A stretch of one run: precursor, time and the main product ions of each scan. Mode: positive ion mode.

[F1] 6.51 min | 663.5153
661.498;566, 609.399;477, 608.404;1416, 607.395;3025, 567.673;313, 554.342;373, 553.334;760, 552.338;4263, 551.333;8154, 531.339;447, 523.464;358, 511.213;403, 497.265;551, 496.269;3115, 495.267;10000, 495.047;253, 443.128;298, 441.202;343, 440.212;1685, 439.207;3950, 385.162;611, 384.150;1490, 383.144;4680, 371.197;834, 363.178;462, 340.212;373, 333.995;313, 328.084;373, 327.084;924, 308.121;701, 307.118;343, 289.048;343, 270.185;447, 251.057;969, 147.114;447

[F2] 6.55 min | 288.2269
286.191;8602, 214.082;2208, 213.076;856, 200.077;1802, 188.080;2479, 187.069;946, 186.060;10000, 184.082;1532, 175.065;7838, 174.061;901, 172.074;901, 161.052;1757, 159.068;2118, 147.079;1802

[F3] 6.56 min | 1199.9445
686.444;481, 685.438;1293, 539.401;679, 538.402;2527, 537.399;10000

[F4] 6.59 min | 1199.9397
686.445;579, 685.436;1377, 539.400;690, 538.402;2727, 537.399;10000

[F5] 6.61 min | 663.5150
608.394;867, 607.397;2632, 553.332;661, 552.336;2861, 551.331;6304, 497.266;802, 496.273;2622, 495.268;10000, 441.212;412, 440.213;1051, 439.207;3164, 423.991;271, 384.135;596, 383.145;5601, 364.170;217, 363.172;249, 337.187;271, 328.084;249, 327.079;986, 307.118;293, 301.215;206, 164.141;314, 147.130;347

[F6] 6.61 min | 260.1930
244.159;3583, 186.051;9616, 181.206;4717, 176.066;9433, 175.071;10000, 174.095;4904, 159.036;5846, 147.068;6792

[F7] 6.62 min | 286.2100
284.311;1867, 236.129;3268, 214.097;1734, 201.080;1734, 200.078;1667, 197.087;3001, 189.080;1933, 187.066;1600, 186.058;10000, 176.077;1734, 175.068;3800, 174.053;1533, 162.057;3334, 159.077;1533, 158.065;1333, 147.092;1400, 146.063;3200, 145.050;1400

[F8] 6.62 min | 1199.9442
686.443;557, 685.440;1185, 539.401;723, 538.404;2751, 537.402;10000

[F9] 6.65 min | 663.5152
661.444;439, 610.427;253, 608.397;1237, 607.391;3284, 593.382;279, 578.340;293, 561.344;545, 554.344;346, 553.331;771, 552.337;1915, 551.335;10000, 550.953;293, 497.274;465, 496.269;3311, 495.268;8857, 444.311;279, 440.215;1144, 439.208;5933, 410.154;319, 384.156;970, 383.146;1941, 363.174;346, 360.276;266, 328.075;253, 327.086;1130, 307.118;399, 251.054;399, 233.141;279, 226.167;346, 143.031;412, 89.065;306

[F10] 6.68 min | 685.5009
669.674;6601, 637.911;9600, 609.404;5200, 608.393;3801, 586.709;4800, 542.462;4201, 541.260;4401, 528.142;4401, 498.284;4001, 497.274;4001, 496.265;3801, 495.258;3801, 485.378;3801, 440.239;6202, 385.155;4401, 354.300;7800, 326.781;4401, 302.178;4401, 173.087;10000

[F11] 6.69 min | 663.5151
661.485;272, 609.405;344, 608.403;1304, 607.395;3896, 579.325;301, 553.320;444, 552.328;2993, 551.334;10000, 548.446;358, 517.706;430, 497.270;903, 496.272;3237, 495.268;9897, 444.351;287, 441.212;516, 440.206;1533, 439.208;8525, 438.939;287, 384.156;731, 383.145;3867, 366.168;415, 363.113;358, 327.095;1805, 307.121;530, 284.193;315, 251.050;415

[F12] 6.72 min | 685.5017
683.051;6059, 680.089;7877, 665.458;6059, 608.366;8485, 579.475;10000, 551.346;6059, 440.208;9696, 434.105;5760, 391.196;5760, 370.854;6059, 354.804;8181, 354.336;9392, 333.207;6059, 260.170;6667, 173.079;6363

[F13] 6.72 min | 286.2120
284.344;1217, 201.089;2328, 200.063;1429, 198.110;1058, 189.080;1217, 188.076;4339, 187.061;1588, 186.062;10000, 185.087;1323, 183.072;1851, 176.077;1323, 175.070;4816, 174.053;1641, 146.065;3175, 109.113;1111

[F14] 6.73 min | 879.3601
814.287;228, 609.404;211, 555.229;220, 514.347;492, 480.559;202, 475.102;527, 474.116;589, 473.108;5562, 472.117;2830, 471.110;10000, 395.164;246, 365.144;220, 286.040;721, 280.125;202, 270.029;202, 227.136;272, 226.963;246, 219.110;237, 218.107;281, 217.108;2478, 173.121;281, 172.119;1626, 165.180;211, 129.145;281, 117.063;237, 116.058;897

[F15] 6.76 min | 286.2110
280.819;1715, 243.900;2286, 202.090;3072, 200.069;1715, 188.075;4215, 187.047;1358, 186.062;10000, 177.077;3145, 175.069;6290, 174.070;1929, 172.086;2429, 162.065;1715, 156.084;2144, 147.081;2358, 146.069;3072, 133.064;1858, 120.047;1858, 104.054;2358

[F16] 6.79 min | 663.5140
659.651;318, 608.413;737, 607.399;1692, 553.342;519, 552.334;1558, 551.330;5664, 550.913;335, 538.388;318, 497.251;369, 496.272;2681, 495.547;486, 495.269;10000, 441.223;385, 440.201;1490, 439.214;4373, 399.752;553, 384.143;1156, 383.148;3267, 364.177;369, 327.084;1156, 307.118;318, 260.176;369, 251.053;637, 161.142;402

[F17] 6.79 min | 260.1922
258.154;3656, 217.143;3332, 212.138;3118, 202.085;2150, 188.223;2796, 188.071;2043, 186.064;5697, 175.069;10000, 147.076;2688, 146.065;2579

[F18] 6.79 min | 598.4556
596.301;10000, 579.352;2207, 573.919;1310, 537.382;2620, 494.251;1655, 427.253;1655, 314.207;2207, 285.291;1862, 283.281;1586, 240.142;1724, 221.144;1586, 166.099;1586, 117.091;1655

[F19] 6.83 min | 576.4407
574.485;4390, 573.467;3413, 445.196;4633, 409.144;8046, 375.225;4633, 368.147;6098, 347.177;6584, 316.289;7803, 309.255;7561, 240.963;10000, 186.948;4633, 152.962;6341, 116.024;7803

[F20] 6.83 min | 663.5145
609.444;372, 608.393;1898, 607.402;5303, 579.332;509, 577.344;626, 553.346;528, 553.048;352, 552.327;2505, 551.334;5479, 497.260;372, 496.275;2329, 495.272;10000, 450.309;548, 441.815;626, 441.199;607, 440.214;1625, 439.211;5811, 385.155;1057, 384.155;1272, 383.146;2251, 363.174;587, 335.013;587, 328.073;392, 327.084;900, 313.190;392, 251.080;470, 249.124;587, 245.086;685, 147.125;372

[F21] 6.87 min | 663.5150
661.978;380, 661.486;479, 614.229;810, 610.369;331, 608.395;694, 607.396;2166, 553.347;628, 552.339;1339, 551.335;6279, 497.263;479, 496.275;1637, 495.272;10000, 493.515;430, 452.274;347, 441.226;529, 440.209;1273, 439.207;4463, 406.754;314, 384.150;579, 383.152;1885, 334.011;314, 329.090;331, 327.077;529, 307.129;628, 270.197;314, 264.279;397

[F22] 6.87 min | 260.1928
258.159;702, 200.078;1053, 189.077;737, 188.075;2316, 187.140;983, 186.073;737, 184.083;1439, 176.073;3192, 175.067;10000, 172.074;1544, 161.093;842, 158.078;807, 154.068;737, 148.075;1158, 146.060;2737, 143.077;772

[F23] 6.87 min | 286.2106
271.130;1076, 202.085;717, 200.073;1111, 191.058;1147, 188.079;3549, 187.061;2186, 186.061;10000, 185.079;1648, 184.074;753, 176.076;2295, 175.068;5413, 174.062;824, 162.065;896, 159.077;1255, 158.090;968, 146.062;1900, 133.057;824, 130.076;753

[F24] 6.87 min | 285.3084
202.094;814, 199.070;1085, 198.100;2812, 190.086;916, 189.089;779, 188.079;1526, 187.053;983, 186.061;10000, 184.087;881, 183.073;949, 176.074;2169, 175.068;8066, 172.074;1051, 171.056;916, 162.057;746, 158.066;1288, 147.084;1220, 146.063;746, 119.072;916, 97.069;916

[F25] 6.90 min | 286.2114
276.880;686, 270.194;1046, 244.139;938, 210.091;866, 205.232;830, 202.094;1046, 201.080;1011, 200.078;2924, 192.063;1119, 188.076;4366, 187.061;1588, 186.059;10000, 185.079;902, 175.067;8805, 172.072;1191, 162.057;1623, 159.074;975, 158.090;1444, 148.075;758, 147.069;686, 146.062;1046, 133.057;1263, 99.126;1191

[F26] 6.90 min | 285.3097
240.142;901, 214.099;1631, 202.088;2318, 201.080;1030, 200.082;1245, 198.099;1030, 188.083;2361, 187.074;1888, 186.057;10000, 184.080;1245, 176.086;1245, 175.068;4248, 174.067;1373, 172.070;1888, 160.075;2705, 159.074;1888, 147.076;1373, 146.073;2318, 118.072;901

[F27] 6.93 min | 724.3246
722.368;313, 686.450;1610, 686.245;845, 685.446;4910, 685.241;2404, 684.247;2362, 683.243;10000, 669.202;423, 668.213;504, 667.203;1239, 627.185;388, 612.133;203, 549.229;249, 495.102;249, 493.168;486, 437.114;220, 417.127;237, 416.116;347, 415.113;463, 401.076;278, 399.093;457, 369.067;208, 359.063;637, 333.107;203, 241.206;289

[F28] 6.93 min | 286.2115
284.163;1096, 254.151;833, 235.915;833, 216.103;878, 214.127;1009, 202.086;1316, 201.081;2500, 200.076;2544, 197.079;1535, 190.091;1185, 188.079;1974, 187.067;833, 186.062;10000, 184.084;1096, 176.070;2633, 175.068;4823, 174.079;921, 168.085;1535, 160.084;1185, 159.074;2105, 147.069;3247, 146.070;1096, 132.045;878, 131.080;1228, 130.068;1228

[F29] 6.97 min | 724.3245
721.342;443, 686.437;627, 686.241;708, 685.446;3831, 685.236;4329, 684.244;2140, 683.241;10000, 669.210;781, 668.212;869, 667.207;1779, 627.183;354, 613.126;306, 605.275;314, 544.039;249, 535.185;274, 535.037;362, 493.148;386, 481.036;233, 479.081;241, 442.058;282, 435.117;257, 433.135;676, 416.116;298, 415.115;612, 405.098;282, 403.100;257, 399.090;330, 359.049;627, 349.066;410, 335.050;274, 333.033;797, 319.199;266, 319.108;233, 312.020;233, 257.198;241, 83.058;225

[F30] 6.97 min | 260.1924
258.155;6662, 190.108;4229, 188.071;6921, 186.084;4741, 184.101;3076, 175.068;10000, 174.054;2435, 173.080;2563, 172.077;4102, 159.077;2435, 158.066;4486, 147.073;7690, 133.058;5000, 119.086;3718

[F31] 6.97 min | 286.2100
243.135;905, 240.143;905, 202.090;1984, 201.085;819, 200.081;4183, 198.100;1337, 188.077;5778, 187.067;2199, 186.061;10000, 176.079;3017, 175.066;3837, 174.041;1767, 172.083;1596, 160.080;1293, 159.065;992, 158.066;1208, 147.077;948, 146.063;1337, 140.059;1293

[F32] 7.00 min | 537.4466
534.475;1752, 520.378;1387, 496.302;2264, 495.300;2556, 451.365;1387, 369.187;1387, 360.361;2191, 340.319;2264, 288.259;2410, 286.187;10000, 284.193;1460, 283.173;1898, 276.166;2191, 260.170;1898, 258.169;1533, 236.119;1825, 171.072;2848

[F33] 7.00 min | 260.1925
245.126;1250, 198.099;1250, 190.081;950, 188.076;4452, 187.070;1200, 186.085;1250, 176.076;3200, 175.167;1701, 175.065;10000, 173.087;1200, 170.106;1250, 163.065;1050, 160.075;1000, 159.073;1600, 147.075;7153, 146.063;2450, 133.057;1300, 119.085;1050

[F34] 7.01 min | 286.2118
284.327;784, 271.193;675, 240.241;414, 216.111;610, 214.096;631, 212.119;1045, 201.075;436, 200.075;1002, 198.104;479, 196.095;436, 190.098;588, 189.083;893, 188.075;3572, 186.060;10000, 183.072;457, 175.067;6380, 174.065;1045, 172.080;436, 159.076;2591, 158.073;414, 147.079;959, 146.065;1786, 144.085;849, 142.064;762, 119.057;697

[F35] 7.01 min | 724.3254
721.364;528, 686.433;1552, 686.222;858, 685.434;5312, 685.236;5547, 684.234;3762, 683.236;10000, 669.200;759, 668.218;710, 667.205;1486, 647.120;792, 643.008;561, 629.167;578, 628.208;413, 627.164;627, 623.425;544, 579.520;413, 550.194;413, 437.204;511, 433.109;561, 418.119;429, 399.085;974, 363.757;611, 361.055;462, 359.047;1122, 333.027;957, 331.047;446, 284.731;528, 280.114;825, 277.092;528, 274.235;511, 263.108;495, 241.204;511, 215.044;594, 187.078;495, 129.994;413

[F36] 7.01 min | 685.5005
644.305;5598, 643.294;10000, 537.411;2299, 529.315;2400, 371.886;1900, 352.239;2201, 350.161;3100, 344.270;2201, 298.235;2000, 286.190;1900, 283.280;3299, 270.196;2201, 245.176;2100, 242.926;2400

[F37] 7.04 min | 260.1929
202.094;433, 200.114;714, 188.079;1905, 187.070;628, 186.058;2339, 183.073;476, 177.077;411, 176.077;1039, 175.066;10000, 162.065;628, 160.075;455, 159.076;455, 158.069;888, 147.077;1017, 146.064;1970, 144.085;823

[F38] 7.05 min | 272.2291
270.333;820, 270.191;7253, 187.096;1229, 186.091;1352, 185.089;4181, 184.078;5120, 175.068;1066, 174.087;1148, 172.081;4138, 168.076;1188, 161.069;1557, 160.075;2131, 159.075;10000, 118.072;983

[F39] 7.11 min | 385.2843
276.119;395, 275.122;627, 274.131;1859, 273.125;10000, 215.137;222, 214.153;200, 162.992;1033, 162.003;627, 161.000;4282, 118.977;395, 104.008;259, 102.017;2476

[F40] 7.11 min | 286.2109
284.204;335, 270.196;370, 242.161;352, 240.142;458, 206.897;335, 202.095;863, 200.081;1391, 199.096;423, 198.090;440, 189.089;387, 188.071;3117, 187.061;881, 186.061;10000, 185.079;387, 184.081;634, 183.081;440, 176.069;1602, 175.068;7575, 174.055;827, 173.087;564, 172.082;387, 162.062;511, 160.078;405, 159.077;1850, 158.065;352, 147.072;1144, 146.066;2447, 133.050;757, 130.067;581, 128.054;511, 118.072;335, 117.063;440, 104.053;616

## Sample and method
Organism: Pseudomonas aeruginosa
Instrument: microTOF LC
Extract: ethyl acetate/methanol
Strain: PA14
Genotype: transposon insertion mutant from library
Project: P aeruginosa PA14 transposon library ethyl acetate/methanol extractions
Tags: proteomics
